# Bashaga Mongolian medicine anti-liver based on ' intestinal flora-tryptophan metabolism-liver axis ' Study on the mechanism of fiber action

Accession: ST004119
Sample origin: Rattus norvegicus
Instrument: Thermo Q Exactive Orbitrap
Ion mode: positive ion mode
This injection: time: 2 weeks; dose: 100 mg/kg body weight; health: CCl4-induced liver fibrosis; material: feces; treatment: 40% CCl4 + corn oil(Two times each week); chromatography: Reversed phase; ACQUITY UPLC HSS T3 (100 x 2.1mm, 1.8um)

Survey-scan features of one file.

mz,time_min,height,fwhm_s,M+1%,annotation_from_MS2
482.324,9.33,3.7e6,11,24,
283.263,9.37,1.1e8,9,20,
265.252,9.37,1.1e8,9,20,C18H34O2 [M+H-H2O]+
247.242,9.37,2.3e7,9,20,C18H31+
398.220,9.37,7.8e6,9,22,
213.185,9.37,4.1e6,9,-,C13H25O2+
199.169,9.37,3.9e6,9,-,
439.246,9.37,3.6e6,9,23,
541.334,9.37,3.6e6,11,24,
227.200,9.37,3.3e6,9,-,
149.133,9.37,3.3e6,11,10,
163.148,9.37,3.2e6,9,14,
195.174,9.37,3.0e6,9,-,
185.154,9.37,3.0e6,9,-,
181.159,9.37,3.0e6,9,-,
167.143,9.37,2.9e6,9,-,
153.127,9.37,2.8e6,9,-,
171.138,9.37,2.8e6,9,-,
157.122,9.37,2.7e6,9,-,
191.179,9.37,2.6e6,13,16,
209.190,9.37,2.6e6,9,-,
345.237,9.37,2.6e6,9,-,
436.339,9.40,7.2e6,9,-,
396.347,9.40,5.1e6,9,30,
312.326,9.40,3.8e6,21,22,
437.342,9.40,3.6e6,9,22,
423.362,9.44,4.8e7,9,32,
441.372,9.44,3.0e7,11,32,C30H49O2+
425.341,9.44,2.1e7,11,30,
429.318,9.44,1.1e7,9,-,
407.331,9.44,7.3e6,11,33,
405.351,9.44,4.1e6,9,29,
189.164,9.44,3.2e6,11,16,
427.357,9.47,6.5e7,9,31,C29H47O2+
409.346,9.47,5.9e7,9,31,C29H45O+
177.164,9.47,1.2e7,9,15,
391.336,9.47,8.4e6,9,30,
245.190,9.47,3.2e6,9,-,C17H25O+
393.299,9.47,2.9e6,9,-,
203.179,9.47,2.5e6,11,14,C15H23+
324.289,9.51,9.3e6,11,22,
365.305,9.55,4.8e6,9,23,C23H41O3+
371.294,9.65,6.0e6,9,27,C25H39O2+
424.327,9.65,2.4e6,11,-,
299.258,9.69,4.9e7,9,19,
281.247,9.69,1.3e7,9,22,C18H33O2+
253.252,9.69,1.3e7,9,-,C17H33O+
263.237,9.69,9.4e6,9,-,
245.226,9.69,4.1e6,9,-,C18H29+
321.240,9.69,3.6e6,9,-,
396.204,9.69,3.2e6,9,-,
457.367,9.69,3.1e6,9,37,
453.336,9.69,2.9e6,6,32,
524.371,9.73,7.1e6,13,27,LPC 18:0; C26H54NO7P [M+H]+
455.334,9.80,3.9e7,9,27,
776.572,9.80,4.2e6,11,39,C38H82NO14+
344.316,9.80,2.4e6,11,28,
441.372,9.87,2.4e8,9,32,
423.362,9.87,1.5e8,9,32,
405.351,9.87,9.3e6,9,31,
217.195,9.87,6.9e6,9,16,C16H25+
203.179,9.87,6.5e6,9,16,C15H23+
499.324,9.87,4.9e6,6,-,
189.164,9.87,4.8e6,9,12,C14H21+
207.174,9.87,4.6e6,9,-,
219.174,9.87,4.6e6,9,19,
383.330,9.87,4.6e6,11,29,C27H43O+
221.190,9.87,4.4e6,9,17,
732.545,9.87,4.4e6,13,36,
247.205,9.87,4.1e6,9,15,
233.190,9.87,3.9e6,9,-,C16H25O+
177.164,9.87,3.2e6,9,16,
466.329,9.87,3.1e6,9,33,
365.320,9.87,3.1e6,9,26,
201.164,9.87,2.9e6,9,-,
411.362,9.87,2.8e6,11,32,
215.179,9.87,2.8e6,9,-,
245.190,9.87,2.6e6,9,-,
195.174,9.87,2.6e6,9,-,
149.133,9.87,2.5e6,11,-,
191.179,9.87,2.4e6,9,-,
175.148,9.87,2.4e6,11,-,
688.519,9.90,4.9e6,11,42,
406.331,9.90,2.9e6,9,-,
469.329,9.94,6.2e6,9,34,
644.493,9.94,5.4e6,11,37,
429.336,9.94,5.0e6,9,27,C28H45O3+
141.983,9.94,4.6e6,39,-,
437.362,9.94,2.5e6,22,27,C27H49O4+
451.318,9.94,2.5e6,7,25,
600.468,9.98,5.8e6,11,32,C30H62O10 [M+NH4]+
280.263,9.98,5.7e6,11,22,
269.247,9.98,4.0e6,9,-,
269.284,10.01,3.4e6,9,23,
381.351,10.01,2.8e6,30,31,
407.315,10.05,8.8e6,7,24,C25H43O4+
110.020,10.05,5.5e6,43,-,
556.441,10.05,4.5e6,11,30,
131.534,10.05,2.9e6,45,-,
512.415,10.08,4.2e6,11,30,
263.237,10.12,4.2e6,11,-,C18H31O+
337.273,10.12,3.5e6,9,-,
355.284,10.12,3.5e6,9,-,
468.389,10.12,2.8e6,11,26,
300.289,10.16,1.2e7,9,19,
379.320,10.16,2.4e6,9,-,
568.427,10.19,4.3e6,15,47,
506.393,10.27,9.5e6,6,29,
484.411,10.27,6.1e6,9,31,
279.232,10.27,2.9e6,11,22,C18H31O2+
439.357,10.30,2.0e8,9,32,
421.346,10.30,6.2e7,9,32,
462.274,10.30,7.5e6,9,32,
245.190,10.30,6.1e6,9,-,C17H25O+
457.367,10.30,4.9e6,9,27,
219.174,10.30,4.9e6,9,-,
381.315,10.30,4.9e6,9,39,C27H41O+
409.346,10.30,4.0e6,9,34,C29H45O+
403.336,10.30,3.0e6,6,-,
482.368,10.30,3.0e6,11,25,
313.252,10.30,2.7e6,9,-,
207.174,10.30,2.7e6,9,-,
146.118,10.30,2.5e6,58,-,C7H16NO2+
203.179,10.30,2.4e6,9,-,
313.273,10.37,5.4e6,9,20,
263.237,10.37,5.4e6,9,18,C18H31O+
281.247,10.37,3.6e6,9,-,
438.342,10.37,2.6e6,13,-,
131.534,10.41,7.5e6,56,-,
309.242,10.41,4.2e6,15,16,
331.224,10.41,2.8e6,15,21,C19H32NaO3+
464.290,10.44,8.1e6,9,34,
442.307,10.44,3.8e6,6,-,
497.360,10.44,3.5e6,9,35,
394.316,10.44,3.1e6,11,20,C20H44NO6+
443.314,10.44,2.7e6,9,-,
326.305,10.48,1.3e7,11,19,
181.014,10.48,5.8e6,56,7,
184.986,10.48,4.4e6,66,-,
207.017,10.48,2.7e6,51,-,
111.021,10.52,4.0e7,52,-,
112.018,10.52,1.5e7,26,-,
342.300,10.52,3.3e6,9,23,
132.531,10.52,3.1e6,62,-,
113.017,10.52,2.5e6,51,-,
156.991,10.52,2.4e6,43,-,
139.988,10.55,2.7e7,32,4,
295.263,10.55,8.3e6,9,17,
111.522,10.55,3.4e6,52,-,
113.964,10.55,3.0e6,45,-,
110.020,10.62,2.5e7,60,-,
154.990,10.62,1.2e7,60,4,
294.279,10.62,4.2e6,13,21,
429.336,10.62,2.6e6,11,29,
427.357,10.66,3.1e6,13,33,C29H47O2+
390.300,10.66,2.8e6,6,27,
375.325,10.70,1.3e7,9,24,
393.336,10.70,5.5e6,9,28,C25H45O3+
481.365,10.70,3.6e6,34,-,
309.242,10.70,3.4e6,9,-,
256.263,10.73,6.7e6,8,17,
356.316,10.73,5.7e6,8,25,C21H42NO3+
169.977,10.73,2.8e6,60,-,
448.294,10.77,6.4e6,8,30,
426.312,10.77,3.1e6,8,35,
338.341,10.77,2.7e6,13,24,
409.310,10.77,2.4e6,8,25,C28H41O2+
611.423,10.80,5.2e6,15,59,
633.436,10.80,2.4e6,23,73,
423.362,10.84,4.9e7,9,31,
567.400,10.84,1.6e7,11,41,
441.372,10.84,1.4e7,9,31,
545.384,10.84,1.2e7,17,50,
589.410,10.84,7.6e6,15,58,
585.414,10.84,6.2e6,6,33,
369.351,10.84,5.1e6,28,28,C27H45+
405.351,10.84,3.9e6,9,31,
305.247,10.84,3.5e6,9,15,
591.888,10.84,3.1e6,17,91,
217.195,10.84,3.0e6,9,-,
525.849,10.87,7.4e6,30,50,
547.862,10.87,6.2e6,15,54,
569.875,10.87,5.3e6,15,65,
523.371,10.91,1.1e7,28,61,
394.331,10.91,4.8e6,9,22,
425.341,10.94,3.4e6,9,31,
443.352,10.94,2.9e6,9,-,
822.556,10.94,2.7e6,21,38,
501.358,10.98,1.1e7,30,50,
455.349,10.98,5.1e6,9,26,
734.504,11.02,5.3e6,23,39,
182.985,11.02,4.5e6,73,-,
984.682,11.02,3.2e6,19,48,
778.530,11.02,2.7e6,26,51,
411.362,11.05,2.8e7,9,29,C29H47O+
393.351,11.05,1.8e7,9,30,
940.656,11.05,8.5e6,15,51,
646.452,11.05,8.3e6,17,34,C34H64NO10+
690.478,11.05,7.7e6,19,44,C36H68NO11+
602.426,11.05,7.3e6,15,35,C32H60NO9+
607.381,11.05,3.5e6,13,38,
256.263,11.05,3.2e6,9,-,
945.611,11.05,3.2e6,15,41,
629.474,11.05,3.2e6,19,44,
189.164,11.05,3.2e6,9,-,
651.407,11.05,3.0e6,17,39,
337.167,11.05,2.9e6,9,27,
695.433,11.05,2.8e6,17,45,
479.847,11.05,2.8e6,30,32,
558.400,11.05,2.5e6,13,32,
217.195,11.05,2.5e6,9,-,
499.339,11.09,1.4e7,8,29,
896.629,11.09,1.0e7,15,51,
497.360,11.09,4.6e6,8,45,
901.585,11.09,3.3e6,15,64,
454.305,11.09,2.8e6,6,-,
423.326,11.09,2.7e6,15,-,
852.603,11.12,1.3e7,19,50,
857.558,11.12,5.3e6,13,49,
501.298,11.12,4.4e6,6,-,
459.346,11.12,4.3e6,9,40,
808.577,11.16,1.1e7,21,47,
503.836,11.16,6.0e6,30,58,
356.316,11.16,4.0e6,9,-,C21H41NO3 [M+H]+
813.532,11.16,3.7e6,21,41,
764.551,11.19,1.0e7,24,43,
270.279,11.19,7.5e6,9,17,
479.345,11.19,5.4e6,32,16,
481.823,11.19,5.1e6,30,64,
769.506,11.19,3.1e6,24,43,
483.366,11.19,2.4e6,6,-,
720.525,11.23,7.1e6,24,44,
369.297,11.23,3.3e6,6,-,
477.358,11.23,2.6e6,9,57,
297.279,11.26,4.9e7,9,21,
265.252,11.26,1.4e7,9,18,C18H33O+
247.242,11.26,4.8e6,9,-,C18H31+
336.289,11.30,2.6e7,9,21,C21H38NO2+
676.499,11.30,6.9e6,24,42,C36H70NO10+
632.473,11.30,5.3e6,17,38,C34H66NO9+
483.381,11.33,4.5e6,9,33,
588.447,11.33,3.7e6,17,34,
848.629,11.33,2.5e6,9,44,C42H90NO15+
591.459,11.37,1.1e7,9,42,
569.477,11.37,6.3e6,9,39,
804.603,11.37,3.6e6,9,47,
544.421,11.37,2.5e6,13,35,
760.577,11.41,5.5e6,9,34,
404.316,11.41,3.3e6,6,-,
130.159,11.44,1.1e8,94,9,C8H20N+
413.341,11.44,1.1e7,9,27,C28H45O2+
716.551,11.44,6.3e6,9,45,
273.257,11.44,2.7e6,9,-,
425.378,11.44,2.5e6,15,30,
335.255,11.48,6.2e6,6,-,
672.525,11.48,6.0e6,9,40,
313.273,11.48,4.2e6,9,-,C19H37O3+
382.331,11.48,2.5e6,15,31,
370.331,11.51,4.5e6,9,25,C22H44NO3+
628.499,11.51,3.7e6,11,37,
584.473,11.55,4.3e6,11,33,
146.118,11.59,4.9e6,86,-,C7H16NO2+
540.447,11.59,3.6e6,13,32,C28H62NO8+
483.308,11.59,2.5e6,13,-,
328.321,11.62,1.8e7,9,22,
468.321,11.62,5.6e6,11,31,
446.339,11.62,5.2e6,9,34,
284.295,11.62,3.2e6,11,-,
308.294,11.66,6.9e6,13,23,
411.362,11.69,5.7e7,11,32,C29H47O+
393.351,11.69,8.8e6,11,33,
217.195,11.69,2.7e6,11,18,C16H25+
485.360,11.73,1.6e7,9,31,
427.357,11.73,1.2e7,9,29,
430.331,11.73,2.9e6,9,27,
396.347,11.84,4.9e6,15,30,C24H46NO3+
403.357,11.84,3.8e6,9,30,C27H47O2+
429.372,11.87,3.3e7,23,-,
406.329,11.87,7.9e6,13,23,
338.341,11.87,5.1e6,15,23,C22H43NO [M+H]+
445.367,11.87,5.1e6,21,33,C29H49O3+
378.336,11.87,2.7e6,8,31,C24H44NO2+
340.284,11.91,5.8e6,13,-,C20H38NO3+
413.341,11.91,3.4e6,11,28,C28H45O2+
483.381,11.91,3.3e6,9,34,
409.346,11.94,2.5e7,9,31,C29H45O+
427.357,11.94,2.4e7,9,31,C29H47O2+
110.020,11.94,6.2e6,11,-,
430.379,11.98,2.4e7,19,24,
629.417,11.98,6.9e6,9,43,
589.425,11.98,2.5e6,11,45,
615.459,12.05,3.3e6,30,41,
459.346,12.16,7.0e6,11,45,C29H47O4+
617.474,12.16,3.6e6,9,46,
146.118,12.23,5.4e6,22,-,C7H16NO2+
433.284,12.26,2.6e7,9,30,
432.277,12.26,6.4e6,9,-,
417.253,12.26,4.2e6,9,33,
346.310,12.30,2.8e6,6,-,
465.370,12.44,1.2e7,11,34,
407.367,12.44,9.5e6,11,33,C30H47+
409.346,12.44,3.1e6,9,35,
146.118,12.48,6.4e6,17,-,C7H16NO2+
110.020,12.48,4.5e6,24,-,
284.295,12.52,6.4e7,9,19,
312.326,12.52,2.7e6,9,-,
310.310,12.70,5.4e6,9,19,
425.378,12.80,2.9e6,9,38,C30H49O+
146.118,12.88,6.1e6,17,-,C7H16NO2+
